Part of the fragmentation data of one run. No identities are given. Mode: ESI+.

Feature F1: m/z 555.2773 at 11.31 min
123.042 / 0.708, 137.058 / 0.213, 158.966 / 0.232, 179.067 / 0.203, 181.083 / 0.343, 193.083 / 0.302, 195.100 / 0.327, 197.077 / 0.205, 209.081 / 0.249, 223.094 / 0.308, 226.950 / 0.231, 237.110 / 1.000, 251.125 / 0.305, 267.125 / 0.282, 295.151 / 0.518, 311.146 / 0.319, 365.190 / 0.202, 553.289 / 0.197

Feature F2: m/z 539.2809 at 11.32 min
123.043 / 0.146, 137.058 / 0.061, 177.087 / 0.057, 179.068 / 0.081, 181.085 / 0.130, 193.085 / 0.071, 195.099 / 0.102, 197.079 / 0.094, 235.130 / 0.061, 237.110 / 0.207, 251.123 / 0.063, 281.296 / 0.165, 282.280 / 1.000, 283.281 / 0.143, 295.152 / 0.112, 299.305 / 0.183, 351.177 / 0.069, 539.278 / 0.073

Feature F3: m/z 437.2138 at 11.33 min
123.042 / 0.690, 163.074 / 0.223, 177.090 / 0.239, 179.068 / 0.266, 181.084 / 0.278, 193.081 / 0.377, 195.097 / 0.410, 209.080 / 0.550, 223.093 / 0.193, 235.133 / 0.290, 237.109 / 1.000, 251.090 / 0.312, 251.123 / 0.412, 267.118 / 0.527, 293.134 / 0.195, 381.186 / 0.192, 435.201 / 0.355, 437.210 / 0.424

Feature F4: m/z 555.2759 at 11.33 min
123.042 / 0.671, 137.058 / 0.343, 158.966 / 0.270, 179.069 / 0.250, 181.084 / 0.523, 193.084 / 0.334, 195.100 / 0.654, 197.078 / 0.423, 209.078 / 0.384, 235.128 / 0.302, 237.109 / 1.000, 251.125 / 0.429, 295.152 / 0.567, 309.167 / 0.312, 311.147 / 0.250, 351.180 / 0.207, 553.296 / 0.365, 555.283 / 0.279

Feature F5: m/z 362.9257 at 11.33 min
90.978 / 1.000, 158.965 / 0.450, 163.073 / 0.116, 181.082 / 0.151, 193.083 / 0.222, 195.099 / 0.177, 226.950 / 0.362, 235.129 / 0.105, 237.110 / 0.223, 295.113 / 0.139, 295.152 / 0.135, 305.135 / 0.135, 305.207 / 0.178, 307.114 / 0.167, 307.153 / 0.187, 361.146 / 0.155, 361.230 / 0.174, 361.272 / 0.156

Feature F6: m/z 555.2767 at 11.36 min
123.042 / 0.916, 137.058 / 0.608, 177.090 / 0.370, 181.083 / 0.847, 193.083 / 0.405, 195.100 / 0.517, 197.078 / 0.376, 209.079 / 0.417, 223.094 / 0.401, 235.130 / 0.396, 237.110 / 1.000, 251.127 / 0.633, 267.121 / 0.359, 293.136 / 0.365, 295.152 / 0.699, 311.146 / 0.491, 351.178 / 0.359, 553.289 / 0.378

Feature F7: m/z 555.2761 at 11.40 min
123.042 / 0.905, 137.058 / 0.325, 181.085 / 0.502, 193.084 / 0.383, 195.099 / 0.655, 197.080 / 0.320, 223.096 / 0.346, 226.952 / 0.291, 235.127 / 0.219, 237.110 / 1.000, 251.127 / 0.400, 255.121 / 0.313, 267.122 / 0.214, 293.136 / 0.284, 295.151 / 0.522, 309.168 / 0.212, 311.142 / 0.293, 553.293 / 0.287

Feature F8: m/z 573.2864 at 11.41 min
123.042 / 1.000, 177.090 / 0.233, 181.085 / 0.611, 193.085 / 0.367, 195.099 / 0.356, 197.079 / 0.398, 209.079 / 0.348, 211.094 / 0.199, 235.131 / 0.227, 237.108 / 0.719, 251.126 / 0.212, 253.141 / 0.298, 255.122 / 0.199, 269.136 / 0.215, 295.151 / 0.620, 311.148 / 0.455, 369.191 / 0.200, 571.302 / 0.264

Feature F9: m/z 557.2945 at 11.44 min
123.042 / 0.725, 137.058 / 0.355, 179.068 / 0.528, 181.084 / 0.581, 193.084 / 0.333, 195.101 / 0.652, 197.080 / 0.501, 209.078 / 0.342, 211.093 / 0.329, 237.111 / 1.000, 251.122 / 0.286, 253.105 / 0.313, 253.139 / 0.303, 267.119 / 0.364, 295.151 / 0.485, 311.146 / 0.543, 555.273 / 0.352, 557.292 / 0.318

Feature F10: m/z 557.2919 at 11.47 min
90.978 / 0.346, 123.043 / 0.959, 158.966 / 0.505, 181.085 / 0.830, 193.083 / 0.423, 195.099 / 0.876, 197.079 / 0.435, 209.079 / 0.506, 235.130 / 0.359, 237.110 / 1.000, 251.128 / 0.518, 253.140 / 0.348, 255.124 / 0.311, 295.153 / 0.579, 311.144 / 0.449, 351.181 / 0.307, 367.211 / 0.325, 557.292 / 0.458

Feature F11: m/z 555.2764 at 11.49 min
123.042 / 0.843, 137.059 / 0.452, 158.963 / 0.309, 179.069 / 0.478, 181.085 / 0.518, 193.083 / 0.344, 195.100 / 0.614, 197.080 / 0.280, 223.094 / 0.282, 226.952 / 0.303, 235.133 / 0.300, 237.110 / 1.000, 251.126 / 0.328, 295.152 / 0.546, 307.153 / 0.269, 311.148 / 0.383, 365.195 / 0.286, 555.281 / 0.289

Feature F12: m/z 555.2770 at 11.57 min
123.043 / 0.629, 137.059 / 0.493, 179.068 / 0.280, 181.085 / 0.631, 193.084 / 0.385, 195.101 / 0.522, 197.081 / 0.374, 209.077 / 0.254, 226.951 / 0.257, 235.131 / 0.297, 237.110 / 1.000, 238.112 / 0.282, 251.126 / 0.399, 267.122 / 0.295, 295.151 / 0.532, 311.146 / 0.442, 353.196 / 0.276, 553.290 / 0.391

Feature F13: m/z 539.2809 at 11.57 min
123.042 / 0.778, 137.057 / 0.319, 181.084 / 0.554, 193.085 / 0.290, 195.100 / 0.443, 200.953 / 0.363, 209.080 / 0.310, 223.095 / 0.304, 235.131 / 0.325, 237.109 / 1.000, 251.127 / 0.312, 282.283 / 0.493, 293.139 / 0.252, 295.153 / 0.712, 311.147 / 0.323, 353.195 / 0.282, 537.266 / 0.336, 539.279 / 0.431

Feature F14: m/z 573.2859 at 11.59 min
121.063 / 0.197, 123.042 / 1.000, 137.059 / 0.538, 179.069 / 0.284, 181.083 / 0.712, 193.084 / 0.177, 195.100 / 0.476, 197.078 / 0.392, 209.079 / 0.302, 211.095 / 0.241, 235.130 / 0.200, 237.110 / 0.646, 251.124 / 0.308, 255.120 / 0.333, 295.154 / 0.443, 311.146 / 0.233, 323.148 / 0.183, 329.158 / 0.212

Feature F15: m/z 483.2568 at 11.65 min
123.043 / 0.560, 137.058 / 0.233, 179.068 / 0.373, 179.104 / 0.176, 181.083 / 0.473, 193.084 / 0.303, 195.100 / 0.393, 197.079 / 0.172, 209.079 / 0.258, 223.094 / 0.214, 235.131 / 0.306, 237.109 / 1.000, 251.088 / 0.173, 251.126 / 0.173, 295.153 / 0.434, 309.167 / 0.218, 481.244 / 0.227, 483.258 / 0.194

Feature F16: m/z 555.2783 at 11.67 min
123.042 / 0.964, 137.058 / 0.319, 179.069 / 0.240, 181.082 / 0.393, 193.085 / 0.515, 195.099 / 0.505, 209.080 / 0.257, 221.115 / 0.260, 223.094 / 0.281, 235.131 / 0.483, 237.110 / 1.000, 251.125 / 0.441, 267.121 / 0.376, 293.135 / 0.375, 295.151 / 0.515, 309.168 / 0.262, 311.146 / 0.343, 553.292 / 0.306

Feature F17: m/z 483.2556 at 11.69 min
123.043 / 0.599, 137.059 / 0.328, 163.074 / 0.223, 179.068 / 0.505, 181.083 / 0.479, 193.084 / 0.257, 195.099 / 0.669, 197.078 / 0.232, 209.080 / 0.303, 223.094 / 0.361, 235.131 / 0.259, 237.110 / 1.000, 251.127 / 0.224, 295.151 / 0.692, 351.178 / 0.288, 481.233 / 0.171, 481.277 / 0.193, 483.254 / 0.401

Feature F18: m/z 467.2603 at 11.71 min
123.043 / 0.490, 137.059 / 0.191, 179.069 / 0.477, 181.085 / 0.334, 193.083 / 0.339, 195.099 / 0.420, 209.080 / 0.334, 221.118 / 0.271, 223.093 / 0.432, 235.132 / 0.519, 237.110 / 1.000, 293.133 / 0.254, 295.151 / 0.615, 351.181 / 0.238, 407.204 / 0.271, 409.220 / 0.331, 465.242 / 0.380, 467.257 / 0.456

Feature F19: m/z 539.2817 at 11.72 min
123.043 / 0.815, 181.085 / 0.712, 193.083 / 0.420, 195.100 / 0.520, 197.080 / 0.322, 209.077 / 0.264, 221.116 / 0.283, 223.095 / 0.312, 237.109 / 1.000, 251.125 / 0.591, 253.105 / 0.297, 253.142 / 0.268, 282.280 / 0.458, 293.138 / 0.312, 295.153 / 0.771, 351.177 / 0.349, 537.270 / 0.514, 539.279 / 0.412

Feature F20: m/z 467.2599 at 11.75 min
123.042 / 0.696, 177.088 / 0.282, 179.067 / 0.281, 181.085 / 0.324, 193.083 / 0.320, 195.099 / 0.516, 207.101 / 0.206, 209.079 / 0.342, 223.094 / 0.422, 235.132 / 0.362, 237.111 / 1.000, 267.121 / 0.206, 279.155 / 0.222, 293.138 / 0.300, 295.153 / 0.521, 407.208 / 0.229, 465.247 / 0.498, 467.261 / 0.425

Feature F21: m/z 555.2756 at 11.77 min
123.042 / 0.783, 137.058 / 0.466, 158.966 / 0.260, 177.090 / 0.278, 179.066 / 0.564, 181.083 / 0.799, 193.084 / 0.483, 195.099 / 0.688, 197.078 / 0.418, 209.078 / 0.448, 226.952 / 0.265, 235.133 / 0.323, 237.110 / 1.000, 251.126 / 0.640, 253.141 / 0.297, 295.152 / 0.704, 311.145 / 0.513, 553.294 / 0.305

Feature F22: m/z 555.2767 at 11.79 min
123.042 / 0.560, 137.058 / 0.249, 158.963 / 0.255, 179.069 / 0.270, 181.082 / 0.599, 193.084 / 0.416, 195.099 / 0.424, 197.077 / 0.289, 211.094 / 0.224, 223.096 / 0.270, 235.131 / 0.223, 237.110 / 1.000, 251.125 / 0.268, 279.121 / 0.217, 293.137 / 0.240, 295.150 / 0.539, 553.297 / 0.255, 555.275 / 0.219

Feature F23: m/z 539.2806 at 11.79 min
123.042 / 0.566, 177.090 / 0.449, 179.068 / 0.469, 181.085 / 0.542, 193.084 / 0.264, 195.098 / 0.365, 200.952 / 0.292, 209.076 / 0.288, 235.132 / 0.418, 237.111 / 1.000, 251.126 / 0.282, 277.142 / 0.269, 293.138 / 0.338, 295.149 / 0.744, 309.168 / 0.319, 311.144 / 0.266, 351.181 / 0.405, 539.276 / 0.543

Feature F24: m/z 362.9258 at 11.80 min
90.977 / 1.000, 158.964 / 0.731, 179.071 / 0.133, 191.067 / 0.217, 193.088 / 0.227, 195.100 / 0.234, 226.951 / 0.178, 235.127 / 0.119, 237.110 / 0.294, 295.113 / 0.128, 295.149 / 0.146, 305.138 / 0.128, 307.116 / 0.120, 307.148 / 0.137, 361.153 / 0.115, 361.197 / 0.127, 361.235 / 0.133, 361.278 / 0.105

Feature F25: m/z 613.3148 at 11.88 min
123.043 / 0.591, 158.964 / 0.301, 179.067 / 0.363, 181.085 / 0.428, 193.085 / 0.218, 195.099 / 0.671, 197.078 / 0.474, 205.046 / 0.357, 209.080 / 0.327, 223.094 / 0.274, 237.111 / 1.000, 251.127 / 0.224, 295.152 / 0.572, 311.147 / 0.593, 323.148 / 0.462, 329.159 / 0.244, 351.176 / 0.236, 611.315 / 0.323

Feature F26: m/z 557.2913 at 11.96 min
123.042 / 0.814, 137.059 / 0.311, 179.069 / 0.286, 181.083 / 0.653, 193.083 / 0.359, 195.099 / 0.790, 197.079 / 0.473, 209.077 / 0.353, 211.094 / 0.278, 226.951 / 0.408, 235.131 / 0.404, 237.109 / 1.000, 251.129 / 0.441, 253.104 / 0.284, 295.153 / 0.604, 311.145 / 0.476, 555.307 / 0.275, 557.287 / 0.374

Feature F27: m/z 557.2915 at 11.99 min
123.043 / 0.889, 137.057 / 0.448, 158.965 / 0.320, 179.069 / 0.406, 181.083 / 0.535, 193.083 / 0.376, 195.100 / 0.785, 197.079 / 0.505, 226.953 / 0.323, 237.109 / 1.000, 251.125 / 0.361, 255.120 / 0.343, 283.117 / 0.333, 295.153 / 0.833, 309.167 / 0.332, 311.148 / 0.513, 555.275 / 0.404, 557.289 / 0.445

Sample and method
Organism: Ceratotherium simum simum
MS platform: maXis
Study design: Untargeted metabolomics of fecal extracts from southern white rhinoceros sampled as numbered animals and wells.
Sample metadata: extract: methanol; method: C18 RP-UHPLC, positive mode, Bruker maXis Impact; material: feces
Data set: SD Zoo - TheWilds - Maxis
Tags: Rhino, fecal
